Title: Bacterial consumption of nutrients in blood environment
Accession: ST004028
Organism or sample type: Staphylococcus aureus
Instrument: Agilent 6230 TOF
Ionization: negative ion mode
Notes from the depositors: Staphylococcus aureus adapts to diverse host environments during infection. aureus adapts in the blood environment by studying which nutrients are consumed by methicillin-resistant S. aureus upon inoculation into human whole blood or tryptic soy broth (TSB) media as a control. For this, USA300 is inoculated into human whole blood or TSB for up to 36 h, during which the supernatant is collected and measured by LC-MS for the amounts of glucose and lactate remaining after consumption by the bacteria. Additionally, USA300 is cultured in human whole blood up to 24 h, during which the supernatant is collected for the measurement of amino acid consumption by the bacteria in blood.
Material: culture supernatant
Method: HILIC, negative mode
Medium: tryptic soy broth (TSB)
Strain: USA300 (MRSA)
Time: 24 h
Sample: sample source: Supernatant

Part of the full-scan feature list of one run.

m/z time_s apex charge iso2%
119.946 757 1.7e4 - -
238.928 757 6.5e3 - -
411.057 757 5.3e3 - -
531.259 758 8.0e3 - -
743.330 760 8.2e3 - -
670.357 760 7.2e3 - -
693.780 760 5.7e3 2 -
720.783 760 5.5e3 - -
660.807 761 3.9e4 2 -
671.798 761 2.3e4 2 -
682.790 761 1.1e4 2 -
1179.562 761 9.9e3 - -
589.780 761 9.0e3 2 -
709.792 761 6.7e3 - -
520.255 764 3.6e4 1 14
291.120 764 2.5e4 - -
823.392 764 2.3e4 1 -
892.396 764 2.2e4 1 17
444.209 764 2.1e4 1 -
581.305 764 1.9e4 1 -
799.376 764 1.2e4 - -
588.335 764 1.2e4 - -
783.382 764 1.1e4 1 -
845.375 764 7.0e3 - -
542.241 764 6.9e3 - -
674.323 765 1.7e4 - -
742.444 765 1.4e4 - -
345.151 765 1.2e4 - -
1158.094 765 1.0e4 1 -
883.409 765 9.5e3 - -
350.145 765 8.3e3 - -
340.115 765 7.1e3 - -
509.278 766 2.9e4 - -
381.223 766 2.3e4 - -
473.308 766 1.7e4 - -
383.205 766 1.3e4 - -
419.190 766 1.2e4 - -
418.132 766 1.2e4 - -
639.295 766 9.6e3 1 -
884.453 766 9.0e3 - -
557.293 766 8.9e3 - -
525.279 766 8.0e3 1 -
375.064 766 6.0e3 - -
530.293 767 3.9e4 - -
309.168 767 2.5e4 - -
433.214 767 2.1e4 1 -
475.286 767 1.9e4 - -
422.252 767 1.7e4 - -
511.276 767 1.6e4 - -
417.201 767 1.6e4 - -
273.192 767 1.6e4 - -
479.273 767 9.7e3 - -
311.166 767 8.2e3 - -
408.236 767 8.2e3 - -
374.239 767 5.9e3 - -
633.340 767 5.4e3 - -
410.216 768 4.1e4 1 11
446.192 768 2.5e4 - -
606.289 768 1.5e4 - -
579.325 768 1.4e4 1 -
154.972 768 1.2e4 - -
204.968 768 1.1e4 - -
448.190 768 9.6e3 - -
550.257 768 8.4e3 - -
366.190 768 7.6e3 - -
644.338 768 7.4e3 1 -
389.171 768 7.3e3 - -
342.179 769 3.9e4 - -
420.195 769 3.6e4 - -
528.270 770 1.5e4 1 -
344.177 770 1.3e4 - -
581.288 770 8.3e3 - -
572.319 770 6.6e3 - -
758.440 771 7.7e3 - -
501.258 771 7.1e3 - -
677.371 771 6.8e3 - -
805.431 772 2.4e4 1 -
574.191 772 1.7e4 - -
434.228 772 1.0e4 - -
436.227 772 6.0e3 - -
584.221 772 5.7e3 - -
398.251 772 5.6e3 - -
754.330 773 8.9e3 1 -
614.201 773 6.0e3 - -
399.237 777 5.5e3 - -
111.882 778 6.5e3 - -
485.226 779 1.7e4 1 -
838.454 779 9.5e3 2 -
663.267 779 8.7e3 - -
1011.508 780 2.4e4 1 22
1033.490 780 1.5e4 - -
1035.829 781 6.5e3 - -
1021.667 782 8.0e3 - -
1037.999 782 6.5e3 - -
781.424 783 1.6e4 1 44
162.908 783 6.5e3 - -
745.445 784 6.1e3 1 -
280.938 785 1.8e4 - -
757.447 786 3.8e4 1 11
214.960 786 3.1e4 - -
257.955 786 2.5e4 - -
258.953 786 2.1e4 - -
264.938 786 1.8e4 1 -
885.504 786 7.8e3 1 -
592.274 786 5.6e3 2 -
324.941 787 2.7e4 1 -
246.959 787 2.2e4 - -
222.983 787 6.9e3 - -
407.168 787 5.2e3 - -
308.942 788 2.1e4 - -
168.948 788 1.5e4 - -
231.954 788 7.7e3 - -
307.937 789 1.6e4 - -
622.285 789 8.3e3 - -
282.941 789 6.0e3 - -
152.978 790 8.0e3 - -
298.937 791 1.0e4 - -
198.942 791 8.7e3 - -
272.965 791 6.7e3 - -
196.943 792 2.5e4 - -
212.963 792 2.2e4 - -
296.952 792 1.1e4 - -
237.983 792 5.5e3 - -
885.398 793 5.9e3 1 47
252.987 794 5.6e3 - -
274.949 795 2.9e4 - -
246.926 795 2.8e4 - -
232.935 796 8.0e3 - -
374.922 797 1.4e4 - -
220.926 797 7.0e3 - -
134.890 798 2.9e4 - -
144.922 798 2.9e4 - -
296.906 798 1.2e4 - -
217.864 798 1.0e4 - -
272.961 798 6.8e3 - -
222.906 798 6.6e3 - -
358.928 799 2.0e4 - -
215.869 799 1.6e4 - -
136.889 799 1.1e4 - -
249.856 799 1.0e4 - -
314.925 799 9.8e3 - -
357.037 799 8.6e3 - -
1021.641 799 8.2e3 - -
154.912 799 6.6e3 - -
193.815 799 5.9e3 - -
186.919 799 5.4e3 - -
267.847 800 1.8e4 - -
959.990 802 5.3e3 - -
298.928 803 9.5e3 - -
236.957 804 9.7e3 - -
985.462 804 9.3e3 2 -
228.975 805 2.9e4 - -
1038.000 805 6.8e3 - -
282.942 805 5.7e3 - -
251.854 807 8.0e3 - -
986.963 807 6.1e3 2 -
314.929 809 7.7e3 - -
265.851 810 2.6e4 - -
1050.981 811 8.1e3 2 -
222.904 811 5.8e3 - -
204.968 811 5.6e3 - -
174.975 812 6.7e3 - -
237.982 815 6.4e3 - -
260.815 816 9.6e3 - -
296.977 817 1.1e4 - -
222.901 818 7.0e3 - -
364.895 820 5.5e3 - -
256.821 821 2.6e4 - -
246.927 821 1.6e4 - -
232.931 821 6.7e3 - -
154.908 821 6.7e3 - -
335.830 821 5.2e3 - -
253.827 824 2.2e4 - -
90.151 824 1.0e4 - -
221.845 824 6.7e3 - -
219.847 826 8.4e3 - -
174.977 826 7.9e3 - -
252.982 826 7.4e3 - -
254.940 827 5.2e3 - -
163.895 829 8.9e3 - -
261.813 830 1.5e4 - -
210.963 831 1.9e4 - -
153.867 831 1.3e4 - -
111.884 832 8.4e3 - -
154.905 832 6.2e3 - -
124.992 832 5.3e3 - -
258.818 833 2.6e4 - -
90.153 834 1.1e4 - -
1021.667 836 8.0e3 - -
296.907 837 1.2e4 - -
333.835 837 7.5e3 - -
206.840 838 5.7e3 - -
157.863 840 8.2e3 - -
154.902 842 5.9e3 - -
155.866 844 9.9e3 - -
357.034 844 7.3e3 - -
299.837 845 2.0e4 - -
335.831 846 5.2e3 - -
203.844 848 9.4e3 - -
174.979 850 8.3e3 - -
236.964 852 7.3e3 - -
301.834 853 1.5e4 - -
319.828 853 9.4e3 - -
116.928 854 9.4e3 - -
230.953 855 1.2e4 - -
212.964 858 5.7e3 - -
335.828 858 5.3e3 - -
254.942 861 5.5e3 - -
318.831 862 6.1e3 - -
169.833 864 1.3e4 - -
111.884 864 8.5e3 - -
230.900 866 6.6e3 - -
154.897 867 6.5e3 - -
237.977 869 5.6e3 - -
335.830 872 5.2e3 - -
111.889 873 8.4e3 - -
154.902 875 5.7e3 - -
364.897 875 5.6e3 - -
424.904 875 5.2e3 - -
254.941 877 5.7e3 - -
213.879 879 8.4e3 - -
1037.998 879 7.4e3 - -
221.845 881 5.6e3 - -
288.942 883 8.8e3 - -
332.924 887 5.6e3 - -
174.980 888 8.6e3 - -
173.830 888 6.8e3 - -
154.897 889 6.1e3 - -
296.906 891 1.2e4 - -
137.007 891 6.0e3 - -
332.922 891 5.3e3 - -
167.835 893 9.8e3 - -
357.024 893 5.3e3 - -
176.826 894 8.0e3 - -
254.942 894 5.4e3 - -
171.831 895 1.1e4 - -
211.831 896 5.5e3 - -
154.901 898 5.8e3 - -
168.948 906 5.5e3 - -
357.024 908 5.5e3 - -
1021.653 910 8.4e3 - -
408.908 916 5.8e3 - -
269.130 919 5.2e3 - -
165.837 920 6.9e3 - -
168.835 921 4.5e4 - -
174.828 922 2.6e4 - -
414.977 923 5.3e3 - -
209.833 925 3.3e4 - -
201.801 925 1.2e4 - -
333.836 925 7.6e3 - -
298.908 925 5.5e3 - -
346.889 925 5.4e3 - -
189.857 926 2.6e4 - -
333.834 926 6.9e3 - -
193.815 926 5.8e3 - -
166.832 927 2.0e4 - -
187.860 928 4.4e4 - -
158.845 928 3.5e4 - -
240.854 928 1.7e4 - -
238.858 929 2.5e4 - -
175.980 929 2.1e4 - -
163.840 929 1.8e4 - -
221.845 929 5.9e3 - -
191.855 929 5.5e3 - -
90.149 933 1.0e4 - -
1021.673 933 8.9e3 - -
204.969 936 6.7e3 - -
153.973 937 6.8e3 - -
222.894 937 6.4e3 - -
357.031 937 6.0e3 - -
154.971 937 5.9e3 - -
57.976 938 1.6e4 - -
129.975 938 1.3e4 - -
103.974 938 8.5e3 - -
174.958 938 7.8e3 - -
286.025 939 5.9e3 - -
232.922 939 5.2e3 - -
164.942 940 1.6e4 - -
238.930 940 1.1e4 - -
348.929 940 6.7e3 - -
296.901 941 9.5e3 - -
168.949 942 6.0e3 - -
236.960 943 8.5e3 - -
154.899 943 7.3e3 - -
137.007 944 6.6e3 - -
366.914 944 5.5e3 - -
365.927 945 5.4e3 - -
308.935 946 6.3e3 - -
230.953 947 1.0e4 - -
249.856 947 5.4e3 - -
280.935 949 8.2e3 - -
176.825 949 7.9e3 - -
314.924 950 1.1e4 - -
348.925 952 5.8e3 - -
174.828 953 2.6e4 - -
296.905 954 1.1e4 - -
324.933 954 5.9e3 - -
346.892 956 5.2e3 - -
298.914 957 6.4e3 - -
408.906 957 5.9e3 - -
357.026 957 5.9e3 - -
153.868 957 5.9e3 - -
63.984 961 9.8e3 - -
319.828 961 5.5e3 - -
168.835 962 4.4e4 - -
174.981 963 6.2e3 - -
212.927 963 5.5e3 - -
111.880 965 8.1e3 - -
222.889 967 5.6e3 - -
90.146 970 1.1e4 - -
111.889 971 7.9e3 - -
346.889 975 6.0e3 - -
164.937 976 1.1e4 - -
211.931 978 5.8e3 - -
240.956 982 5.2e3 - -
357.027 983 5.2e3 - -
160.912 984 3.5e4 - -
240.957 989 5.3e3 - -
357.019 989 5.2e3 - -
154.891 994 6.9e3 - -
1038.000 997 7.3e3 - -
1022.801 1000 5.2e3 - -
154.896 1001 6.3e3 - -
230.951 1002 5.3e3 - -
348.924 1004 6.8e3 - -
298.905 1007 5.4e3 - -
265.856 1008 8.3e3 - -
357.014 1008 5.3e3 - -
160.911 1009 3.6e4 - -
346.892 1011 5.4e3 - -
90.151 1014 1.0e4 - -
222.880 1015 5.9e3 - -
1021.667 1017 8.1e3 - -
212.841 1021 5.4e3 - -
357.012 1022 5.7e3 - -
111.890 1025 8.1e3 - -
265.860 1027 5.6e3 - -
1021.672 1031 8.1e3 - -
212.842 1031 5.3e3 - -
265.858 1039 7.4e3 - -
90.152 1041 1.0e4 - -
154.888 1043 6.7e3 - -
211.931 1049 6.1e3 - -
267.852 1052 5.1e3 - -
154.884 1053 7.3e3 - -
212.845 1053 5.2e3 - -
165.836 1055 9.1e3 - -
265.857 1057 7.1e3 - -
1037.990 1057 6.3e3 - -
242.849 1066 7.2e3 - -
270.801 1066 6.8e3 - -
280.831 1070 5.2e3 - -
111.879 1071 7.9e3 - -
203.845 1071 5.5e3 - -
212.842 1073 5.2e3 - -
191.854 1077 1.1e4 - -
357.008 1078 5.3e3 - -
1021.684 1085 8.0e3 - -
141.867 1085 6.8e3 - -
154.886 1087 8.2e3 - -
1038.003 1089 7.1e3 - -
296.903 1090 7.6e3 - -
242.852 1091 6.4e3 - -
222.878 1092 5.6e3 - -
267.850 1092 5.3e3 - -
265.860 1095 6.8e3 - -
1021.675 1097 8.1e3 - -
170.865 1105 1.4e4 - -
90.151 1106 9.9e3 - -
1037.999 1106 6.8e3 - -
174.982 1111 5.6e3 - -
366.916 1111 5.5e3 - -
212.928 1112 5.3e3 - -
91.590 1114 5.2e3 - -
154.889 1117 6.9e3 - -
238.929 1118 9.1e3 - -
212.842 1119 5.4e3 - -
160.911 1121 4.1e4 - -
1022.787 1121 5.8e3 - -
265.858 1122 7.4e3 - -
222.874 1123 5.8e3 - -
90.149 1127 9.8e3 - -
238.928 1128 9.0e3 - -
111.882 1129 7.9e3 - -
170.865 1131 1.4e4 - -
366.913 1134 5.2e3 - -
91.580 1136 5.2e3 - -
160.911 1137 3.8e4 - -
1037.997 1144 7.2e3 - -
1022.790 1144 5.8e3 - -
357.009 1148 5.4e3 - -
170.865 1154 1.3e4 - -
296.904 1157 7.9e3 - -
346.893 1157 5.2e3 - -
212.927 1161 5.4e3 - -
212.843 1167 6.1e3 - -
1038.003 1169 6.7e3 - -
222.874 1170 5.6e3 - -
1021.664 1177 8.4e3 - -
90.151 1183 9.5e3 - -
